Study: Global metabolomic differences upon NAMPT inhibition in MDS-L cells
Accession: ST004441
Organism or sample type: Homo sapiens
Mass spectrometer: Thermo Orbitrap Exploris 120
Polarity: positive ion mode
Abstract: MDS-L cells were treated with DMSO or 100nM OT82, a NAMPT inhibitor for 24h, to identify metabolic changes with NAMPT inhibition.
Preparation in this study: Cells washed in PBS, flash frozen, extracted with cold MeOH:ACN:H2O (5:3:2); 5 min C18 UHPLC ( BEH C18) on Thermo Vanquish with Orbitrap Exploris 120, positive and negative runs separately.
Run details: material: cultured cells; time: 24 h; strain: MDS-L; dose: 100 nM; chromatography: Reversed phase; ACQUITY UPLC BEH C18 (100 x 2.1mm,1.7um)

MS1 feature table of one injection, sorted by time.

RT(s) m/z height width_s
118 217.527 1.9e5 2
118 90.008 1.5e5 2
118 237.043 1.3e5 2
118 216.196 1.0e5 1
118 352.133 8.8e4 1
118 325.162 8.5e4 8
118 380.164 8.0e4 1
118 204.022 7.8e4 1
118 481.312 7.6e4 4
118 133.530 7.3e4 8
118 114.037 7.2e4 1
118 217.031 6.3e4 1
118 237.149 5.4e4 6
118 346.222 5.3e4 5
118 161.096 5.3e4 2
118 194.118 5.0e4 11
118 256.556 4.8e4 2
118 185.997 4.4e4 8
118 377.157 3.7e4 4
119 222.146 2.4e5 2
119 200.165 1.8e5 2
119 298.016 1.1e5 2
119 383.204 9.7e4 11
119 437.029 9.3e4 2
119 879.115 8.2e4 2
119 305.136 8.1e4 5
119 318.228 7.3e4 3
119 369.189 7.2e4 9
119 365.157 6.7e4 6
119 730.100 6.4e4 4
119 503.296 6.2e4 10
119 123.055 5.9e4 6
119 478.058 5.8e4 2
119 283.154 5.7e4 2
119 353.194 5.3e4 9
119 215.128 4.8e4 4
119 318.191 4.3e4 3
119 757.558 4.3e4 2
119 395.205 3.9e4 2
119 92.006 3.9e4 3
119 132.531 4.6e5 11
119 209.013 1.6e5 11
119 88.509 1.6e5 17
119 385.183 1.4e5 3
119 389.251 1.2e5 2
119 876.919 1.1e5 8
119 313.089 9.6e4 2
119 383.147 8.9e4 2
119 337.162 8.7e4 7
119 447.057 8.5e4 2
119 207.124 8.2e4 2
119 238.041 6.3e4 2
119 142.991 6.2e4 10
119 354.932 5.9e4 12
119 455.225 4.9e4 2
119 397.184 4.6e4 6
119 480.309 2.7e5 3
119 295.152 1.9e5 3
119 405.285 1.8e5 2
119 327.180 1.5e5 2
119 701.560 1.2e5 10
119 113.096 1.1e5 3
119 323.147 1.1e5 8
119 391.284 1.0e5 10
119 221.115 9.3e4 4
119 731.607 8.9e4 10
119 135.081 8.5e4 2
119 393.329 5.4e4 2
119 450.343 4.7e4 2
119 328.212 4.1e4 4
119 437.215 3.7e4 2
119 69.045 3.7e4 2
119 171.149 3.0e5 19
119 387.274 2.8e5 2
119 362.218 2.2e5 2
119 390.249 1.6e5 3
119 87.081 9.9e4 4
119 253.144 8.9e4 2
119 116.524 8.8e4 8
119 351.178 8.7e4 10
119 422.312 8.5e4 2
119 198.185 6.3e4 1
119 369.264 4.0e4 1
119 150.996 4.0e4 2
119 179.064 3.6e4 1
119 435.199 3.4e4 2
119 388.233 3.3e4 2
120 199.130 4.2e5 2
120 200.237 9.1e4 2
120 141.091 9.1e4 6
120 181.122 6.8e4 5
120 256.264 5.6e4 3
120 437.178 5.2e4 4
120 105.520 5.0e4 5
120 275.125 4.9e4 1
120 243.158 4.7e4 3
120 177.149 4.6e4 2
120 215.983 3.8e4 2
120 283.263 3.2e4 3
120 130.522 2.2e5 14
120 90.008 1.5e5 1
120 304.285 9.4e4 2
120 167.986 7.3e4 10
120 379.173 6.6e4 8
120 811.670 5.7e4 11
120 183.988 5.4e4 8
120 363.178 5.1e4 9
120 732.610 4.6e4 9
120 344.207 3.5e4 3
120 764.523 3.4e4 8
120 244.264 3.0e5 3
120 315.178 1.1e5 2
120 311.146 1.0e5 5
120 297.167 6.5e4 3
120 702.563 5.8e4 11
120 334.222 5.4e4 4
120 733.558 4.7e4 11
120 157.013 4.5e4 2
120 319.152 4.3e4 5
120 239.164 4.2e4 10
120 261.110 3.6e4 2
120 421.184 3.2e4 1
120 705.591 1.3e5 10
120 309.167 8.3e4 10
120 703.576 7.7e4 9
120 453.189 7.5e4 3
120 155.993 5.9e4 4
120 349.162 5.5e4 9
120 296.866 4.0e4 3
121 675.544 1.4e5 11
121 113.071 1.3e5 1
121 258.170 8.9e4 4
121 759.574 8.1e4 13
121 277.141 7.7e4 8
121 74.060 6.0e4 4
121 300.217 4.9e4 5
121 358.223 4.9e4 3
121 181.014 3.2e4 1
121 123.081 2.8e4 1
121 302.115 2.5e5 1
121 257.057 1.8e5 2
121 214.253 1.8e5 4
121 274.084 1.2e5 1
121 376.233 6.4e4 5
121 399.199 5.3e4 3
121 139.963 3.0e4 2
121 90.008 1.5e5 4
121 213.110 1.4e5 3
121 286.201 9.5e4 4
121 321.167 8.3e4 5
121 718.575 8.2e4 12
121 320.066 7.5e4 1
121 329.270 7.2e4 8
121 747.610 5.1e4 12
121 720.591 4.7e4 10
121 757.557 4.2e4 1
121 316.212 3.6e4 4
121 502.293 2.0e5 10
121 197.115 1.1e5 2
121 397.325 7.8e4 12
121 227.201 7.3e4 3
121 191.104 6.8e4 3
121 772.586 6.4e4 8
121 344.243 5.3e4 4
121 404.264 5.1e4 7
121 197.154 4.2e4 4
121 341.196 4.2e4 2
121 704.579 4.1e4 4
122 381.189 3.0e5 2
122 151.112 2.3e5 4
122 438.298 2.0e5 3
122 169.122 1.6e5 3
122 746.571 1.6e5 11
122 730.539 1.6e5 12
122 446.239 1.5e5 2
122 748.528 1.4e5 12
122 734.571 1.3e5 10
122 258.206 1.3e5 3
122 813.685 9.8e4 8
122 369.225 8.1e4 6
122 447.293 7.7e4 1
122 811.605 7.4e4 11
122 781.557 7.2e4 14
122 705.527 6.7e4 11
122 415.194 6.4e4 2
122 752.560 6.4e4 10
122 393.189 6.1e4 6
122 335.183 5.8e4 10
122 240.196 5.6e4 1
122 370.295 5.3e4 2
122 193.120 4.7e4 2
122 288.217 3.7e4 2
122 386.254 3.2e4 3
122 451.194 3.7e5 3
122 236.162 3.4e5 2
122 186.131 2.9e5 8
122 227.164 2.7e5 1
122 214.180 2.6e5 2
122 209.154 1.3e5 2
122 474.270 1.2e5 3
